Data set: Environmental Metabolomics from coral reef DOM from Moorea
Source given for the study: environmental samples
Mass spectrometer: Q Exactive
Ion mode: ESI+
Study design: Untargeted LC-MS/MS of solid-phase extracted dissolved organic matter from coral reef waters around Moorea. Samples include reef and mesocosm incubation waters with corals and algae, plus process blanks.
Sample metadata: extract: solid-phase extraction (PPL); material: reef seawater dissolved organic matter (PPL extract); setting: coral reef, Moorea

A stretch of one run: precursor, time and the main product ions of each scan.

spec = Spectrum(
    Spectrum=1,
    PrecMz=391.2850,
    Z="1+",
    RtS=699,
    peaks={359.2583: 100, 191.1068: 81, 245.1750: 62, 275.2006: 59, 149.1327: 50, 391.2834: 31, 177.1276: 29, 167.1433: 29, 203.1432: 29, 81.0701: 21, 83.0858: 17, 107.0856: 16, 95.0856: 16, 331.2629: 15, 93.0700: 14, 159.1172: 13, 85.0649: 13, 97.0650: 12, 135.1170: 9, 121.1016: 9, 109.1012: 8, 111.0807: 7, 165.1277: 7, 359.2936: 6, 199.1692: 6, 331.3001: 5, 79.0544: 5, 195.1383: 5}
)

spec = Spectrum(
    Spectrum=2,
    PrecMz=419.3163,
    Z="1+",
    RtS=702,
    peaks={419.3123: 100, 177.1275: 50, 387.2916: 35, 135.0806: 26, 81.0702: 17, 95.0856: 14, 163.1116: 12, 133.1010: 12, 107.0853: 12, 93.0699: 11, 123.0801: 11, 191.1064: 9, 119.0854: 9, 147.1168: 8, 121.1014: 8, 105.0700: 8, 109.1011: 8, 161.0960: 8, 109.0648: 8, 149.1325: 7, 165.1271: 5, 97.0648: 5, 87.0807: 4, 159.1167: 4, 203.1418: 4, 135.1167: 4, 221.1535: 4, 145.1014: 4}
)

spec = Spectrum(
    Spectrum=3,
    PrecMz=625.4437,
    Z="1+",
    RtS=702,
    peaks={608.4170: 100, 316.1758: 62, 95.0857: 37, 293.2475: 33, 109.1014: 33, 362.3061: 32, 155.1069: 32, 81.0702: 24, 183.1746: 21, 165.1641: 19, 275.2372: 19, 83.0858: 18, 121.1014: 17, 426.2490: 14, 107.0856: 13, 247.2426: 13, 123.1171: 10, 219.2110: 9, 590.4042: 9, 116.0709: 8, 237.2213: 8, 390.3018: 8, 149.1328: 7, 127.1119: 7, 135.1171: 6, 97.1013: 6, 93.0699: 6, 257.2267: 6}
)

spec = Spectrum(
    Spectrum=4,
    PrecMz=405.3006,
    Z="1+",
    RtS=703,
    peaks={373.2745: 100, 405.2981: 37, 207.1386: 11, 193.1226: 11, 189.1278: 10, 345.2784: 9, 161.1330: 7, 289.2170: 7, 171.1171: 6, 81.0701: 6, 95.0860: 5, 109.0648: 5, 147.1169: 4}
)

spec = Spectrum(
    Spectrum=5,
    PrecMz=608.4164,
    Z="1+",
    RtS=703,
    peaks={316.1758: 100, 608.4178: 81, 95.0857: 69, 109.1014: 65, 155.1069: 64, 293.2477: 55, 362.3061: 53, 81.0702: 40, 275.2371: 36, 183.1748: 32, 165.1641: 31, 121.1013: 30, 83.0858: 30, 107.0857: 24, 247.2424: 23, 426.2495: 22, 219.2112: 21, 237.2218: 20, 590.4044: 16, 116.0708: 16, 123.1169: 14, 127.1120: 12, 149.1328: 12, 93.0702: 11, 135.1169: 11, 133.1015: 11, 97.1013: 11, 344.2963: 10}
)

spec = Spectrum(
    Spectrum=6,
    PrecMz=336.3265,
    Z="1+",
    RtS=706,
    peaks={319.3001: 100, 95.0857: 95, 81.0701: 95, 109.1014: 87, 83.0858: 74, 97.1011: 69, 301.2892: 55, 336.3262: 44, 121.1013: 43, 135.1169: 34, 123.1169: 33, 147.1174: 29, 107.0856: 25, 111.1168: 24, 133.1015: 23, 100.0756: 22, 93.0699: 22, 137.1327: 20, 175.1486: 20, 149.1331: 20, 119.0856: 13, 85.1012: 12, 105.0701: 12, 97.0649: 11, 79.0544: 10, 151.1484: 9, 153.1278: 9, 161.1327: 8}
)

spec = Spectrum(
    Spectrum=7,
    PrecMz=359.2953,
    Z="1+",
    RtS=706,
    peaks={359.2969: 100, 331.2998: 56, 95.0855: 18, 121.1015: 13, 133.1016: 12, 318.8763: 9, 191.1434: 9, 161.1310: 9, 175.1122: 9, 105.0701: 9, 109.1012: 8, 107.0858: 7}
)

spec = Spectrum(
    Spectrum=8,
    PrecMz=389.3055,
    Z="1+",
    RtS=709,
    peaks={389.3073: 100, 135.0806: 42, 177.1276: 35, 173.0964: 19, 357.2796: 6, 191.1431: 6, 81.0703: 6, 123.0805: 5, 109.0650: 5, 107.0859: 5, 95.0856: 5, 149.0963: 5, 121.1016: 4, 109.1016: 4, 93.0704: 4, 97.0650: 4, 123.1177: 4, 133.1019: 3, 265.1607: 3, 145.1026: 3, 83.0859: 3, 147.1176: 3, 159.1177: 2}
)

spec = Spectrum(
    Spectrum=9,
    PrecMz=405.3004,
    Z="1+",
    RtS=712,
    peaks={289.2162: 100, 85.0650: 14, 373.2743: 11, 191.1068: 10, 405.2974: 9, 259.1906: 7, 203.1433: 6, 163.1483: 5, 95.0856: 4}
)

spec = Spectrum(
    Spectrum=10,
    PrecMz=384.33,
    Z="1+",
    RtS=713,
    peaks={319.2998: 100, 95.0856: 96, 81.0701: 84, 109.1013: 64, 83.0857: 56, 301.2889: 52, 336.3262: 48, 97.1013: 47, 123.1169: 35, 121.1013: 34, 135.1169: 28, 133.1013: 25, 147.1170: 22, 107.0856: 21, 93.0700: 20, 111.1169: 19, 367.3034: 19, 161.1327: 18, 175.1483: 17, 137.1326: 16, 119.0857: 16, 149.1327: 16, 114.0915: 14, 100.0758: 13, 105.0700: 12, 128.1071: 12, 97.0649: 11, 173.1360: 11}
)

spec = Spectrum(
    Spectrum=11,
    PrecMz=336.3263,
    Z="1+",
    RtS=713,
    peaks={95.0856: 100, 81.0701: 91, 319.2997: 67, 109.1013: 62, 83.0857: 55, 97.1013: 50, 301.2888: 43, 121.1013: 35, 123.1169: 35, 336.3259: 30, 135.1169: 29, 133.1013: 25, 93.0700: 22, 147.1169: 21, 119.0857: 21, 107.0857: 20, 161.1328: 20, 137.1326: 19, 149.1327: 19, 111.1169: 18, 114.0914: 16, 105.0699: 15, 175.1484: 14, 100.0758: 14, 97.0649: 13, 79.0544: 12, 91.0542: 11, 111.0805: 11}
)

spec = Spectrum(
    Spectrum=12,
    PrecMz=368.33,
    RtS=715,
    peaks={368.3288: 100, 118.0864: 21, 90.9767: 2, 100.1122: 2}
)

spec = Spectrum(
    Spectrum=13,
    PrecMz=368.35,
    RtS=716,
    peaks={118.0864: 100, 100.1123: 11, 90.9767: 8, 350.2853: 6}
)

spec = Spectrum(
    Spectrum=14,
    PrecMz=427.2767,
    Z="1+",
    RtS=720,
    peaks={389.2848: 100, 391.2982: 51, 173.0964: 42, 267.1754: 6, 97.1014: 5, 265.1588: 5, 83.0856: 5, 81.0701: 4, 95.0856: 4, 171.0812: 4}
)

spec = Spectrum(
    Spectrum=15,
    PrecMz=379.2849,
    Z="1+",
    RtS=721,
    peaks={347.2587: 100, 379.2844: 71, 329.2478: 45, 361.2746: 29, 177.1277: 21, 97.0650: 19, 81.0701: 15, 291.1952: 15, 95.0857: 14, 249.1856: 13, 135.0804: 12, 291.2675: 11, 107.0857: 11, 99.0806: 11, 319.2634: 10, 153.1274: 9, 121.1013: 8, 93.0701: 8, 135.1169: 8, 147.1174: 7, 149.1326: 7, 133.1016: 7, 119.0859: 6, 109.0651: 6, 165.1278: 6, 301.2524: 6, 123.0806: 6, 109.1013: 6}
)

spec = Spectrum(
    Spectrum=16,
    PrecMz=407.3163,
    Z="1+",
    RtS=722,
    peaks={291.2320: 100, 375.2899: 13, 193.1226: 11, 85.0650: 9, 259.1904: 8, 205.1590: 6, 163.1484: 6, 179.1433: 6, 407.3102: 5, 81.0701: 4}
)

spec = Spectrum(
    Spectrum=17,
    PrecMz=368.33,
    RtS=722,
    peaks={368.3291: 100, 118.0864: 15, 90.9764: 2, 100.1119: 1}
)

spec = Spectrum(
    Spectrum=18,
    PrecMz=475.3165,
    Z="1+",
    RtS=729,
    peaks={475.3155: 100, 148.9977: 25, 81.0702: 1}
)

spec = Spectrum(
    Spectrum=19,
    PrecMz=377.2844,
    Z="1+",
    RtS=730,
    peaks={377.2821: 100, 265.1588: 46, 83.0858: 42, 173.0964: 34, 183.0803: 18, 171.0801: 15, 81.0702: 14, 267.1750: 13, 107.0858: 13, 223.1118: 11, 237.1269: 10, 247.1479: 9, 159.0810: 6, 251.1435: 4, 197.0962: 4, 209.0966: 4, 97.1011: 4, 109.1012: 4, 239.1427: 3, 233.1335: 3, 359.2740: 3, 266.1669: 3, 95.0857: 3, 195.1188: 3, 79.0542: 3, 209.1323: 3, 195.0799: 2, 221.1304: 2}
)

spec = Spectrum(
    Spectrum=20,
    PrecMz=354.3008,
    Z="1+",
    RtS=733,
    peaks={256.2638: 100, 99.0442: 73, 212.1648: 23, 168.1750: 16, 240.1962: 14, 103.0754: 12, 140.1434: 9, 81.0702: 9, 95.0856: 7, 88.0759: 6}
)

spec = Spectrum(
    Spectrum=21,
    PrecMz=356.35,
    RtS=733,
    peaks={86.0966: 100, 132.1021: 14}
)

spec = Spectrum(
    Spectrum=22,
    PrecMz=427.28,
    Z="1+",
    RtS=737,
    peaks={391.3001: 100, 427.2762: 29, 223.1480: 5, 223.1125: 4, 209.1325: 4, 410.3431: 4, 83.0858: 4}
)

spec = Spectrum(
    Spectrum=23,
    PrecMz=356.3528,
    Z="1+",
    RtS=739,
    peaks={86.0967: 100, 132.1021: 13}
)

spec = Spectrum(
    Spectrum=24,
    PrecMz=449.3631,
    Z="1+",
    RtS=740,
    peaks={413.3415: 100, 315.3046: 45, 95.0856: 45, 431.3535: 38, 145.1015: 35, 205.1231: 35, 81.0702: 34, 107.0856: 33, 109.1016: 29, 121.1016: 28, 119.0860: 27, 147.1172: 25, 149.1331: 25, 93.0702: 24, 135.1172: 24, 159.1174: 23, 313.2894: 23, 339.3065: 20, 131.0860: 19, 133.1017: 19, 417.3379: 19, 105.0703: 19, 163.1486: 18, 161.1331: 18, 97.1014: 18, 179.1073: 17, 205.1956: 17, 227.1804: 16}
)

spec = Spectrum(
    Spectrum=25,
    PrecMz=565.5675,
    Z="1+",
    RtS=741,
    peaks={282.2793: 100, 310.3105: 99, 281.2953: 28, 309.3264: 28, 299.3058: 21, 327.3375: 20, 565.5668: 13}
)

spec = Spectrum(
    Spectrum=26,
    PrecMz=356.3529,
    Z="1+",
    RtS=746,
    peaks={86.0966: 100, 356.3525: 27, 132.1021: 13}
)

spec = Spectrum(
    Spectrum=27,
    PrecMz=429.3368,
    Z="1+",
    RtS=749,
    peaks={399.3264: 100, 219.1747: 87, 393.3157: 74, 95.0856: 52, 411.3262: 44, 429.3372: 44, 109.1013: 42, 203.1797: 34, 149.1328: 31, 191.1795: 29, 121.1012: 29, 123.1169: 28, 147.1169: 27, 135.1169: 26, 175.1483: 24, 81.0700: 24, 397.3095: 24, 189.1638: 20, 161.1328: 20, 201.1638: 19, 163.1483: 19, 205.1951: 19, 133.1014: 18, 107.0857: 17, 159.1174: 17, 209.1536: 16, 243.2109: 16, 119.0855: 15}
)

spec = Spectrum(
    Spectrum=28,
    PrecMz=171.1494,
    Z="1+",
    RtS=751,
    peaks={171.1494: 100, 89.0711: 69, 83.0857: 11}
)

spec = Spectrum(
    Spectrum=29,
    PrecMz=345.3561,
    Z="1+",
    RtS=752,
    peaks={345.3609: 100, 75.0637: 22, 85.1014: 5, 90.9769: 4, 118.1302: 3}
)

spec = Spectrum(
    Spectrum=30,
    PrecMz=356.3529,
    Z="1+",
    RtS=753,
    peaks={86.0966: 100, 356.3521: 27, 132.1021: 12}
)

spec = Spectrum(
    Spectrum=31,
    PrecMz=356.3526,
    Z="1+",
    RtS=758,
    peaks={86.0966: 100, 356.3513: 27, 132.1021: 12, 118.0863: 5}
)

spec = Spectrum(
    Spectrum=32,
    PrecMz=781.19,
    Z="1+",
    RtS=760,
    peaks={781.1908: 100, 91.0573: 22, 357.0695: 12, 287.0087: 9, 356.0719: 9, 157.9793: 7, 363.0297: 7, 755.8598: 7, 225.0430: 6, 428.1038: 6, 299.0594: 6, 225.1806: 5, 119.0850: 5}
)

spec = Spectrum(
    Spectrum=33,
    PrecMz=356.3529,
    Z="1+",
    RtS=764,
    peaks={86.0966: 100, 356.3516: 30, 132.1021: 13, 118.0864: 6}
)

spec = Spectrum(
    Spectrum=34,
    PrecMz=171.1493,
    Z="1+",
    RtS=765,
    peaks={171.1494: 100, 89.0711: 68, 83.0857: 10}
)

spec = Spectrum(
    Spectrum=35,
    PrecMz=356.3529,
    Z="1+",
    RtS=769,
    peaks={86.0966: 100, 132.1021: 12, 118.0862: 10}
)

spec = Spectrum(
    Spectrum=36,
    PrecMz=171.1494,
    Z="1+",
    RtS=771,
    peaks={171.1493: 100, 89.0711: 72, 83.0857: 11}
)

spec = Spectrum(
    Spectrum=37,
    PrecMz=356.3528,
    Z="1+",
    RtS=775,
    peaks={86.0966: 100, 118.0865: 14, 132.1021: 11}
)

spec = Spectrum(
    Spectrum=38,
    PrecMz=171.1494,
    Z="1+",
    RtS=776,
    peaks={171.1493: 100, 89.0711: 72, 83.0857: 10}
)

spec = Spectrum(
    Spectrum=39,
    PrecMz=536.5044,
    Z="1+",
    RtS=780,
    peaks={262.2531: 100, 94.0653: 20, 280.2635: 14, 93.0701: 5, 518.4926: 5, 250.2538: 5, 95.0855: 4, 82.0653: 4}
)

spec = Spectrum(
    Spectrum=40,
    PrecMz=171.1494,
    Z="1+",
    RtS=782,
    peaks={171.1493: 100, 89.0711: 70, 83.0857: 10}
)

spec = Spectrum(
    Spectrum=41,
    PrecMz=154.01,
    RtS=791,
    peaks={112.9669: 100, 84.9600: 64, 90.0011: 43, 130.9776: 43, 101.0112: 36, 99.0062: 31, 89.0021: 28, 130.9892: 23, 113.9639: 18, 112.9784: 17, 98.0073: 15, 102.9705: 15, 99.9872: 13, 89.9509: 13, 119.9572: 11, 137.9677: 11, 89.9625: 11, 113.0171: 10, 90.0196: 10, 131.9744: 10, 120.9811: 9, 102.0105: 9, 110.0166: 9, 112.0393: 9, 117.9978: 5, 117.9599: 5, 90.9479: 5, 141.9596: 5}
)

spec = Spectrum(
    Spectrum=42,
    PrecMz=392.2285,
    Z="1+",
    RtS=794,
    peaks={215.1283: 100, 111.0442: 18, 143.0705: 12, 115.0755: 7, 129.0548: 7, 161.0811: 6}
)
